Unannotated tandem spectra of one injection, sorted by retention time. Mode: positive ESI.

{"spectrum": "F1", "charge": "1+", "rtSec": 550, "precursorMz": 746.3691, "peaks": {"70.067": 999, "71.070": 45, "72.083": 47, "84.083": 72, "86.099": 76, "112.089": 66, "120.083": 57, "129.105": 72, "147.116": 47, "155.085": 56, "169.112": 102, "197.107": 57, "217.138": 100, "229.159": 129, "244.170": 135}}

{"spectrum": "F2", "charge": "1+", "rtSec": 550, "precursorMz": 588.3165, "peaks": {"70.067": 999, "71.071": 44, "72.083": 89, "84.083": 57, "86.099": 136, "120.083": 83, "127.089": 62, "129.105": 52, "155.085": 68, "183.153": 56, "217.138": 51, "229.159": 182, "244.170": 57}}

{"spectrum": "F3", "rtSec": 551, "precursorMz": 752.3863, "peaks": {"70.067": 999, "71.071": 45, "72.083": 65, "84.083": 57, "86.099": 93, "112.089": 89, "120.083": 64, "129.105": 57, "155.085": 75, "157.112": 43, "169.112": 130, "183.153": 42, "197.107": 80, "217.138": 91, "229.159": 169, "244.170": 95, "344.188": 42}}

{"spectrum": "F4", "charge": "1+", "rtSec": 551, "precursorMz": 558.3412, "peaks": {"70.067": 999, "71.071": 45, "72.083": 106, "84.083": 46, "86.099": 152, "116.073": 47, "120.084": 108, "127.090": 85, "129.105": 58, "136.079": 61, "155.085": 139, "183.153": 82, "211.149": 56, "215.144": 47, "217.138": 72, "229.160": 451, "230.118": 100, "230.163": 54, "244.134": 51, "244.171": 81, "245.134": 48, "263.145": 72, "326.214": 46, "344.189": 68, "360.199": 98}}

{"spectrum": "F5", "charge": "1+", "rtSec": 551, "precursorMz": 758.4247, "peaks": {"70.067": 999, "71.071": 46, "72.083": 69, "84.083": 57, "86.099": 102, "112.090": 89, "120.084": 65, "129.105": 61, "155.085": 75, "157.112": 42, "169.112": 129, "183.153": 50, "197.108": 85, "212.108": 52, "217.138": 112, "226.123": 43, "227.108": 40, "229.160": 205, "244.171": 108, "344.189": 47, "686.411": 86}}

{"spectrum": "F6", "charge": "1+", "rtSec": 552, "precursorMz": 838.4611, "peaks": {"70.067": 999, "71.071": 54, "72.083": 62, "84.083": 60, "86.099": 143, "115.089": 44, "120.084": 85, "129.105": 50, "136.079": 44, "155.085": 67, "183.153": 84, "199.112": 46, "212.107": 64, "217.138": 77, "226.123": 50, "227.107": 61, "229.159": 116, "230.118": 41, "344.188": 60}}

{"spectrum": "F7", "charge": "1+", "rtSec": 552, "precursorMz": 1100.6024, "peaks": {"86.099": 213, "115.090": 94, "120.084": 258, "127.090": 91, "136.079": 232, "155.085": 457, "169.137": 110, "183.154": 481, "197.133": 101, "211.149": 121, "217.139": 180, "226.124": 236, "229.160": 316, "230.119": 337, "233.134": 113, "244.135": 98, "245.134": 151, "252.140": 175, "261.129": 99, "337.231": 377, "365.226": 229, "428.223": 119, "594.338": 236, "686.413": 999, "687.416": 399, "730.375": 131, "1001.531": 202, "1002.533": 109}}

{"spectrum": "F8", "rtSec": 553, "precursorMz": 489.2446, "peaks": {"70.067": 999, "71.070": 43, "72.083": 85, "84.083": 41, "86.099": 104, "120.083": 59, "169.112": 53, "229.158": 110}}

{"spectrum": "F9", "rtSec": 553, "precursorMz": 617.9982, "peaks": {"70.067": 999, "71.071": 43, "72.083": 101, "84.083": 54, "86.099": 146, "120.084": 56, "129.105": 42, "183.153": 51, "229.159": 90}}

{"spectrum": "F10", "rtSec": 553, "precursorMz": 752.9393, "peaks": {"70.067": 999, "71.070": 43, "72.083": 82, "84.083": 45, "86.099": 107, "112.089": 92, "120.083": 75, "127.089": 43, "129.105": 44, "155.085": 83, "157.111": 46, "169.112": 133, "183.153": 52, "197.107": 85, "212.107": 45, "217.138": 86, "227.107": 45, "229.159": 185, "244.170": 52, "344.187": 60}}

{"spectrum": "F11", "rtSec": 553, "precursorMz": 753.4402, "peaks": {"70.067": 999, "71.070": 44, "72.083": 77, "84.083": 42, "86.099": 96, "112.089": 82, "120.083": 70, "127.089": 44, "155.085": 69, "169.112": 121, "183.153": 44, "197.107": 63, "217.138": 63, "229.159": 118}}

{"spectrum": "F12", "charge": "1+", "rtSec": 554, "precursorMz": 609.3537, "peaks": {"70.067": 999, "71.070": 43, "72.083": 92, "84.083": 47, "86.099": 129, "120.083": 77, "127.089": 65, "129.105": 45, "155.085": 77, "183.153": 75, "217.138": 50, "229.159": 202, "230.118": 50, "344.187": 41}}

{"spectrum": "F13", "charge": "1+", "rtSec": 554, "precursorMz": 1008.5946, "peaks": {"70.067": 999, "72.083": 68, "84.047": 54, "84.083": 111, "86.099": 179, "101.074": 58, "110.074": 58, "115.089": 88, "120.084": 150, "129.105": 94, "136.079": 97, "155.085": 192, "169.137": 69, "183.153": 217, "197.133": 66, "211.149": 65, "217.138": 83, "226.124": 211, "229.160": 163, "230.119": 137, "244.134": 65, "245.134": 67, "252.140": 70, "337.231": 127, "365.226": 70, "594.337": 50, "686.413": 213, "687.416": 83}}

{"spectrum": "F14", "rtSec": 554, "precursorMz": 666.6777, "peaks": {"70.067": 999, "71.071": 44, "72.083": 82, "84.083": 49, "86.099": 120, "110.074": 40, "112.089": 58, "120.083": 86, "127.089": 55, "129.105": 47, "155.085": 81, "169.112": 82, "183.153": 83, "197.107": 59, "217.138": 67, "229.159": 120}}

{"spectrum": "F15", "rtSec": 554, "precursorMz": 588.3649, "peaks": {"70.067": 999, "71.070": 45, "72.083": 98, "84.083": 52, "86.099": 128, "120.083": 86, "127.089": 57, "129.105": 42, "155.085": 64, "183.153": 76, "217.138": 48, "229.159": 190, "230.118": 52, "263.144": 42}}

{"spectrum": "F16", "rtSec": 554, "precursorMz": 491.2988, "peaks": {"70.067": 999, "71.070": 44, "72.083": 90, "84.083": 41, "86.099": 114, "112.089": 50, "120.083": 80, "127.089": 49, "155.085": 51, "169.112": 85, "183.153": 54, "197.107": 57, "217.138": 52, "229.159": 153, "230.118": 56}}

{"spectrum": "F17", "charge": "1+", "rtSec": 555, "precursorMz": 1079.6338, "peaks": {"86.099": 371, "101.074": 143, "110.074": 160, "115.090": 176, "120.084": 430, "136.079": 362, "155.085": 735, "169.137": 167, "183.154": 776, "197.133": 150, "211.149": 210, "217.139": 281, "226.124": 441, "229.160": 421, "230.119": 517, "233.134": 202, "244.135": 173, "245.134": 225, "252.140": 271, "261.129": 154, "337.231": 587, "365.226": 330, "428.224": 189, "594.338": 329, "686.414": 999, "687.416": 375, "1001.530": 282, "1002.534": 177}}

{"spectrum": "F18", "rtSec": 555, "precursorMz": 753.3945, "peaks": {"70.067": 999, "71.071": 42, "72.083": 79, "84.083": 40, "86.099": 91, "112.089": 90, "115.089": 42, "120.083": 77, "127.089": 42, "155.085": 72, "169.112": 129, "183.153": 45, "197.107": 76, "217.138": 72, "227.107": 41, "229.159": 134}}

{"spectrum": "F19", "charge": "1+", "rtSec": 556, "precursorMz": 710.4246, "peaks": {"70.067": 999, "71.071": 44, "72.083": 87, "86.099": 110, "110.074": 44, "112.090": 60, "115.089": 48, "120.084": 92, "127.090": 49, "155.085": 74, "169.112": 72, "183.153": 67, "197.108": 43, "217.138": 62, "226.123": 52, "227.107": 49, "229.159": 113, "344.188": 51}}

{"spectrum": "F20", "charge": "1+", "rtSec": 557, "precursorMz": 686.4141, "peaks": {"70.067": 999, "71.071": 40, "72.083": 78, "84.083": 46, "86.099": 103, "112.090": 73, "115.090": 42, "120.084": 98, "127.090": 65, "129.105": 57, "155.085": 110, "157.112": 41, "169.112": 101, "183.154": 127, "197.108": 85, "199.112": 44, "211.149": 57, "217.139": 129, "226.124": 59, "227.108": 75, "229.160": 209, "244.135": 64, "244.171": 67, "245.134": 54, "344.189": 89, "686.413": 145}}

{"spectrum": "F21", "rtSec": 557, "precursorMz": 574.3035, "peaks": {"70.067": 999, "71.070": 43, "72.083": 97, "84.083": 51, "86.099": 119, "120.083": 80, "127.089": 53, "129.105": 42, "155.085": 52, "183.153": 68, "217.138": 42, "229.159": 162, "230.118": 91}}

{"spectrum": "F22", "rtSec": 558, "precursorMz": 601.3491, "peaks": {"70.067": 999, "71.070": 45, "72.083": 93, "84.083": 51, "86.099": 120, "120.083": 75, "127.089": 44, "129.105": 41, "155.085": 42, "183.153": 64, "229.159": 119, "230.118": 68}}

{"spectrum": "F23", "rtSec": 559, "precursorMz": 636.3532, "peaks": {"70.067": 999, "71.070": 45, "72.083": 101, "84.083": 50, "86.099": 117, "120.083": 65, "129.105": 43, "155.084": 41, "183.153": 67, "217.138": 41, "226.123": 46, "229.159": 75, "230.118": 75}}

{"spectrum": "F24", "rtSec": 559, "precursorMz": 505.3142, "peaks": {"70.067": 999, "71.071": 44, "72.083": 96, "84.083": 47, "86.099": 112, "120.083": 86, "127.089": 40, "169.112": 54, "183.153": 56, "217.138": 51, "229.159": 155, "230.118": 125}}

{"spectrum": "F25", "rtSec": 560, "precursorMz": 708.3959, "peaks": {"70.067": 999, "71.071": 46, "72.083": 89, "84.083": 43, "86.099": 112, "110.074": 51, "115.089": 46, "120.083": 104, "127.089": 40, "155.085": 59, "169.112": 46, "183.153": 66, "217.138": 59, "226.123": 49, "227.107": 46, "229.159": 82, "344.187": 40}}

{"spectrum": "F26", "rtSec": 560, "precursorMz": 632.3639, "peaks": {"70.067": 999, "71.070": 44, "72.083": 108, "84.083": 54, "86.099": 116, "115.089": 42, "120.083": 63, "129.105": 50, "155.085": 40, "183.153": 70, "217.138": 41, "226.123": 66, "229.159": 70, "230.118": 123, "344.187": 42}}

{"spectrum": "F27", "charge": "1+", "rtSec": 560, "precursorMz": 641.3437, "peaks": {"70.067": 999, "71.070": 46, "72.083": 109, "84.083": 55, "86.099": 113, "115.089": 42, "120.083": 73, "129.105": 53, "183.153": 63, "226.123": 56, "229.159": 50, "230.118": 88, "344.187": 41}}

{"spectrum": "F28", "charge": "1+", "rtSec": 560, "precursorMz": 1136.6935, "peaks": {"86.099": 467, "101.074": 189, "110.074": 186, "115.090": 268, "120.084": 522, "127.090": 224, "136.079": 464, "155.085": 988, "169.137": 223, "183.153": 999, "197.133": 211, "211.149": 266, "217.138": 414, "226.124": 813, "229.160": 453, "230.119": 630, "233.134": 205, "245.134": 311, "252.140": 336, "337.231": 630, "339.210": 223, "365.226": 370, "428.223": 205, "468.256": 189, "594.338": 376, "686.414": 674, "687.416": 268, "1001.530": 266}}

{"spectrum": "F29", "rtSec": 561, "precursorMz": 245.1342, "peaks": {"70.067": 999, "71.070": 45, "72.083": 101, "86.099": 92, "116.073": 74, "120.083": 59, "229.159": 249, "230.118": 165}}

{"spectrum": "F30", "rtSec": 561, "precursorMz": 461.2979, "peaks": {"70.067": 999, "71.070": 44, "72.083": 113, "84.083": 54, "86.099": 122, "120.083": 75, "129.105": 41, "183.153": 43, "229.159": 114, "230.118": 145}}

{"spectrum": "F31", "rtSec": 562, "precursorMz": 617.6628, "peaks": {"70.067": 999, "71.070": 45, "72.083": 110, "84.083": 62, "86.099": 122, "120.083": 53, "129.105": 52, "183.153": 66, "226.123": 54, "229.159": 68, "230.118": 177}}

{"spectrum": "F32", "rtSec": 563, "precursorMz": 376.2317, "peaks": {"70.067": 999, "71.071": 44, "72.083": 131, "84.083": 48, "86.099": 115, "116.073": 44, "120.083": 66, "229.159": 142, "230.118": 199}}

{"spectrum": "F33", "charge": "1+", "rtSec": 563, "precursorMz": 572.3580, "peaks": {"70.067": 999, "71.071": 44, "72.083": 102, "84.047": 43, "84.083": 59, "86.099": 98, "120.083": 69, "129.105": 41, "183.153": 52, "226.123": 40, "229.159": 87, "230.118": 120}}

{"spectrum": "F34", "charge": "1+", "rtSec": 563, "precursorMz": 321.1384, "peaks": {"70.067": 999, "71.071": 44, "72.083": 151, "86.099": 126, "116.073": 61, "120.083": 64, "229.159": 210, "230.118": 238}}

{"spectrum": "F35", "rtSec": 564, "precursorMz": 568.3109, "peaks": {"70.067": 999, "71.070": 44, "72.083": 113, "84.083": 55, "86.099": 115, "120.083": 71, "129.105": 44, "183.153": 44, "226.123": 45, "229.159": 83, "230.118": 143}}

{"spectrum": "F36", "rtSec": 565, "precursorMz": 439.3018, "peaks": {"70.067": 999, "71.071": 44, "72.083": 145, "84.083": 54, "86.099": 160, "116.073": 63, "120.083": 92, "129.105": 55, "155.085": 47, "229.159": 150, "230.118": 177}}

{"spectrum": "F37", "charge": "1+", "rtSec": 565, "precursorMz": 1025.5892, "peaks": {"84.083": 249, "86.099": 284, "101.074": 147, "115.090": 353, "120.084": 243, "129.105": 175, "136.079": 126, "155.085": 262, "169.137": 107, "183.154": 351, "197.133": 132, "198.128": 186, "217.138": 135, "226.124": 999, "229.160": 212, "230.119": 243, "244.134": 107, "245.134": 121, "252.140": 133, "337.231": 278, "339.210": 283, "365.226": 178, "428.223": 161, "468.256": 282, "581.341": 123, "594.338": 142, "680.412": 126, "1001.530": 126}}

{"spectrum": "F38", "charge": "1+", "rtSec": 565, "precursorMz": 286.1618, "peaks": {"70.067": 999, "71.071": 44, "72.083": 198, "86.099": 181, "116.073": 145, "118.089": 49, "120.084": 88, "129.105": 51, "130.068": 41, "229.159": 293, "230.118": 406}}

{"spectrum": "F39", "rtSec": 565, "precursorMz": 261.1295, "peaks": {"70.067": 999, "71.071": 43, "72.083": 212, "86.099": 185, "116.073": 173, "118.089": 69, "120.083": 74, "129.105": 52, "130.068": 41, "229.159": 319, "230.118": 531, "231.122": 47}}

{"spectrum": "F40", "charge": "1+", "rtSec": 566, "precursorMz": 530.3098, "peaks": {"70.067": 999, "71.071": 43, "72.083": 112, "84.083": 41, "86.099": 129, "116.074": 43, "120.084": 98, "127.090": 50, "129.105": 51, "155.085": 74, "183.153": 56, "217.138": 47, "226.124": 54, "227.108": 44, "229.160": 176, "230.119": 207, "344.189": 71}}

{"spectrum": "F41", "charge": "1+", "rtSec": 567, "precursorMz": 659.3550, "peaks": {"70.067": 999, "72.083": 96, "84.083": 46, "86.099": 126, "101.074": 40, "110.074": 70, "115.090": 40, "120.084": 154, "129.105": 57, "141.106": 43, "155.085": 71, "169.101": 46, "183.154": 103, "199.112": 57, "211.149": 57, "217.139": 93, "226.124": 64, "227.108": 107, "229.160": 114, "230.119": 43, "244.135": 84, "245.134": 56, "344.189": 128, "428.223": 43}}

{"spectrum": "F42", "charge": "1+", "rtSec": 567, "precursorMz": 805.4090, "peaks": {"70.067": 999, "71.071": 44, "72.083": 83, "84.083": 40, "86.099": 110, "115.089": 43, "120.084": 103, "136.079": 56, "155.085": 73, "169.137": 48, "183.153": 84, "199.112": 65, "217.138": 93, "226.123": 76, "227.108": 92, "229.160": 54, "230.118": 50, "244.134": 40, "245.134": 51, "337.230": 40, "344.189": 107}}

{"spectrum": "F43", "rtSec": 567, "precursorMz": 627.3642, "peaks": {"70.067": 999, "71.070": 44, "72.083": 103, "84.083": 54, "86.099": 115, "110.074": 44, "115.089": 42, "120.083": 103, "129.105": 54, "155.084": 43, "183.153": 63, "217.138": 46, "226.123": 69, "227.107": 58, "229.159": 52, "230.118": 126, "344.187": 70}}

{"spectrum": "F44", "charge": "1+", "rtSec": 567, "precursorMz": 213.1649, "peaks": {"70.067": 999, "71.071": 43, "72.083": 334, "86.099": 299, "98.978": 91, "116.073": 301, "118.089": 113, "120.083": 89, "129.105": 59, "135.083": 52, "140.146": 52, "185.169": 55, "213.164": 94}}

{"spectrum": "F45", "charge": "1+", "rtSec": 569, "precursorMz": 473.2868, "peaks": {"70.067": 999, "71.071": 45, "72.083": 117, "84.083": 48, "86.099": 156, "110.074": 41, "116.073": 61, "120.084": 109, "127.089": 51, "129.105": 65, "155.085": 88, "183.153": 68, "217.138": 54, "226.123": 46, "229.159": 282, "230.118": 246, "244.134": 42, "344.188": 59}}

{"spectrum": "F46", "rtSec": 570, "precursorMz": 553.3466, "peaks": {"70.067": 999, "71.071": 45, "72.083": 111, "84.047": 43, "84.083": 55, "86.099": 120, "120.083": 103, "127.089": 41, "129.105": 46, "155.085": 48, "183.153": 60, "226.123": 48, "229.159": 128, "230.118": 146}}

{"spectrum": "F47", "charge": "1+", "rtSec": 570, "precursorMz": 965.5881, "peaks": {"70.067": 999, "72.083": 69, "84.083": 107, "86.099": 171, "101.074": 75, "110.074": 72, "115.089": 116, "120.084": 151, "129.105": 80, "136.079": 83, "155.085": 147, "169.137": 63, "183.153": 191, "197.133": 62, "198.128": 67, "211.149": 67, "217.138": 96, "226.124": 392, "229.160": 118, "230.119": 113, "244.134": 75, "245.134": 80, "252.140": 61, "337.231": 129, "339.210": 92, "365.226": 89, "428.223": 120, "468.255": 88}}

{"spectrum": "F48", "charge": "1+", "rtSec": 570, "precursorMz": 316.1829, "peaks": {"70.067": 999, "71.071": 44, "72.083": 200, "84.083": 43, "86.099": 206, "116.073": 138, "120.083": 91, "129.105": 62, "155.085": 40, "183.153": 43, "215.143": 55, "217.138": 48, "229.159": 413, "230.118": 448, "230.162": 46, "231.122": 42, "244.134": 48, "245.118": 48}}

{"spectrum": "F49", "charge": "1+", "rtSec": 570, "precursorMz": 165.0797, "peaks": {"69.036": 185, "70.067": 895, "72.083": 490, "83.051": 71, "86.099": 489, "91.057": 59, "98.978": 999, "101.011": 61, "107.088": 90, "111.047": 55, "116.073": 427, "116.989": 147, "118.089": 144, "120.083": 71, "129.057": 106, "129.105": 54, "132.105": 42, "132.961": 77, "135.083": 272, "140.146": 136, "143.121": 44, "147.068": 73, "149.026": 69, "159.000": 79, "163.064": 43, "165.079": 90}}

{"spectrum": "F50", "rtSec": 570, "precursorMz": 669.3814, "peaks": {"70.067": 999, "71.071": 44, "72.083": 93, "84.047": 53, "84.083": 40, "86.099": 114, "101.073": 50, "110.074": 81, "115.089": 50, "120.083": 164, "129.105": 40, "155.085": 55, "183.153": 73, "217.138": 50, "226.123": 51, "227.107": 43, "229.159": 82, "244.134": 41, "344.187": 46}}

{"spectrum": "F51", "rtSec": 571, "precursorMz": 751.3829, "peaks": {"70.067": 999, "71.071": 45, "72.083": 83, "84.047": 55, "86.099": 93, "101.073": 52, "110.074": 79, "115.089": 52, "120.083": 138, "183.153": 59, "199.112": 48, "212.107": 52, "217.138": 56, "226.123": 69, "227.107": 65, "229.159": 110, "244.134": 40, "344.188": 75}}

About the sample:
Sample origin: Buttiauxella noackiae
Mass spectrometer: Q Exactive
Preparation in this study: Strains cultured, extracted and analyzed by LC-MS/MS on a Q Exactive.
Strain: NSW 11
Data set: Tiny Earth JGI strains Batch 1
Tags: Tiny Earth, JGI, Antibiotic Discovery
